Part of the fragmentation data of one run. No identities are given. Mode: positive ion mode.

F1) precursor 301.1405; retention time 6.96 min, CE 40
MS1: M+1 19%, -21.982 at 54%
57.0702, 4
70.0651, 4
88.0757, 6
90.1170, 2
106.0857, 3
114.8930, 3
165.9750, 2
213.9065, 4
235.0927, 2
282.2755, 3
284.2920, 4
301.1415, 100

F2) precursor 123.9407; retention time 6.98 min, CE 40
64.8606, 50
69.0343, 49
81.0705, 100

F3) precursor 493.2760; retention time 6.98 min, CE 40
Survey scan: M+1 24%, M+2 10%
54.9169, 1
86.0975, 1
102.1285, 1
104.1068, 1
184.0739, 3
493.2766, 100

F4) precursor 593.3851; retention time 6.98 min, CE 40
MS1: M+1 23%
65.9275, 3
65.9350, 3
66.9754, 1
80.0815, 1
112.8964, 2
535.3455, 6
593.3859, 100

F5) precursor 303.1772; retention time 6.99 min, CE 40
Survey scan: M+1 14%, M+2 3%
58.0658, 1
91.0546, 3
212.2363, 1
303.1771, 100

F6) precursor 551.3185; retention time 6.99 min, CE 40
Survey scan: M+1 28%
67.0545, 2
112.8957, 6
114.8933, 4
123.9415, 3
551.3233, 100

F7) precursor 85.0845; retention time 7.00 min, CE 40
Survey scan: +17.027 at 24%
52.6380, 39
58.0659, 100
69.0703, 84
73.1963, 37
75.1449, 39
78.8233, 46

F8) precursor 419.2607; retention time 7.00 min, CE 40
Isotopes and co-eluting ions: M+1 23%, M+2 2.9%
418.9934, 1
419.0505, 1
419.2605, 100

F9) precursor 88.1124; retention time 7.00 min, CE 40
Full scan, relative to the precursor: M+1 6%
55.0548, 1
60.0453, 1
70.0655, 2
72.0448, 5
88.1124, 100

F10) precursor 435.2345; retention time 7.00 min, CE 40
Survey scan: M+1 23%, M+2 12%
112.8949, 1
114.8935, 1
209.1342, 1
303.0266, 2
322.2606, 1
435.2331, 100

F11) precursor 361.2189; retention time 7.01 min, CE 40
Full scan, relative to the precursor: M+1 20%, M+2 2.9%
361.2186, 100
361.3885, 1
361.4302, 1

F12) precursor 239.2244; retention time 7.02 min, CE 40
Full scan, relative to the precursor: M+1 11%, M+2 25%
55.0546, 1
60.0814, 8
69.0704, 2
74.0976, 1
81.0701, 1
83.0861, 2
89.0599, 3
96.9221, 4
102.1279, 100
103.1314, 5
112.8955, 5
116.1435, 5
123.9407, 2
138.0779, 1
167.1028, 6
179.1024, 3
181.1189, 17
182.1222, 1
183.0352, 1
205.1945, 1

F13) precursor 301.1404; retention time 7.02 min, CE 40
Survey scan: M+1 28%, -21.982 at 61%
57.0700, 3
70.0651, 3
88.0754, 4
98.9190, 3
106.0855, 2
114.8934, 3
139.9137, 2
242.0990, 2
282.2720, 2
284.2912, 4
301.1419, 100

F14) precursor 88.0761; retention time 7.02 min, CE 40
53.0027, 3
55.0548, 6
70.0655, 13
72.0448, 25
88.0763, 100

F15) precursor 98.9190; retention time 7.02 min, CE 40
55.0548, 20
58.0656, 20
69.0333, 17
81.0699, 20
98.9194, 100

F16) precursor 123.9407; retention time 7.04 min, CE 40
55.4112, 100
80.1581, 99

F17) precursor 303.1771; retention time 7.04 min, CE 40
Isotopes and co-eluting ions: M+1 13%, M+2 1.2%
91.0545, 1
212.1617, 1
303.1770, 100

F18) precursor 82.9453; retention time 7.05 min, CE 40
53.0028, 6
53.0392, 4
55.0548, 100
56.0499, 4
56.0581, 3
71.0294, 3
82.9452, 21

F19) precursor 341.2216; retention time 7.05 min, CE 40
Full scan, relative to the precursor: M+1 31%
57.0704, 4
69.0704, 2
71.0857, 1
73.0471, 3
80.9482, 2
85.0286, 4
89.0599, 2
90.0638, 2
96.9221, 1
100.1123, 3
112.8956, 5
114.0915, 4
139.9143, 4
187.0862, 24
188.0910, 2
200.0702, 4
201.0771, 2
209.1643, 3
215.0798, 7
216.0892, 3
229.1437, 3
241.0963, 34
242.1017, 5
243.1130, 6
256.1204, 10
257.1262, 2
299.1745, 100
300.1777, 16
303.0326, 6
322.2487, 3
323.2547, 2

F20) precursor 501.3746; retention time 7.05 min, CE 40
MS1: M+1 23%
73.0740, 5
88.1124, 52
96.0563, 6
112.8957, 10
114.8922, 6
139.9145, 8
177.0880, 31
179.1035, 35
193.1191, 100
194.1234, 9
195.1321, 7
207.1340, 8
209.1501, 22
251.1604, 52
267.1908, 6
309.2048, 9
383.2732, 51
384.2787, 12
441.3177, 15
501.3727, 22

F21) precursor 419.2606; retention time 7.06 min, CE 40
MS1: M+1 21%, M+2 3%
418.9956, 1
419.0508, 1
419.2604, 100

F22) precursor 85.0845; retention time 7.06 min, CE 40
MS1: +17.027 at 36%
58.0661, 84
60.4544, 100
62.3354, 69
64.0444, 70

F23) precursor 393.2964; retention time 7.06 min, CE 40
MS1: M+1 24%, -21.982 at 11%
82.9109, 2
96.9224, 2
134.0962, 31
134.1190, 2
157.1296, 2
322.2586, 4
323.2603, 2
369.8659, 2
393.2993, 100

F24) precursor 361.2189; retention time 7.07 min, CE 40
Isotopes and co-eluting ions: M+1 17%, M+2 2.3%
361.0053, 1
361.2186, 100
361.3878, 1
361.4315, 1

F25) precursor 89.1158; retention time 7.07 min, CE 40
72.0448, 81
72.0811, 14
89.1159, 100

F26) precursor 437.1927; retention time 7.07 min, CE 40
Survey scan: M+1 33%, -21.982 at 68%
112.8941, 3
114.8917, 2
266.2803, 2
303.0904, 4
437.1977, 100

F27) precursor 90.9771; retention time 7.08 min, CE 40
60.6406, 11
65.0392, 100
73.8073, 12
74.0506, 10
78.3975, 12
82.3024, 10

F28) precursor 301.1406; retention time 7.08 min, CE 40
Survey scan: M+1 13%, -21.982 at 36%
57.0702, 2
70.0648, 2
88.0753, 2
96.9207, 4
98.9184, 5
106.0838, 2
114.8920, 4
242.1003, 2
282.2772, 2
301.1414, 100

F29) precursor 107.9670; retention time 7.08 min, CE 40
67.0547, 100
81.0700, 30
91.0541, 9
93.0571, 14

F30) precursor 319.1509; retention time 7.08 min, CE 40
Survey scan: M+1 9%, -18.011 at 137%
93.9359, 1
102.0919, 2
112.8954, 5
114.8934, 2
256.2623, 6
319.1512, 100

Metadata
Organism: Homo sapiens
Instrument: Thermo Orbitrap Exploris 120
Preparation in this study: 10 uL whole blood extracted with 90 uL cold 5:3:2 methanol:acetonitrile:water, vortexed, centrifuged; positive mode dried and resuspended in 0.1% formic acid. C18 reversed phase LC, Orbitrap full MS 65-975 m/z, 120,000 resolution.
Material: whole blood
Method: positive ion mode, C18
Sample: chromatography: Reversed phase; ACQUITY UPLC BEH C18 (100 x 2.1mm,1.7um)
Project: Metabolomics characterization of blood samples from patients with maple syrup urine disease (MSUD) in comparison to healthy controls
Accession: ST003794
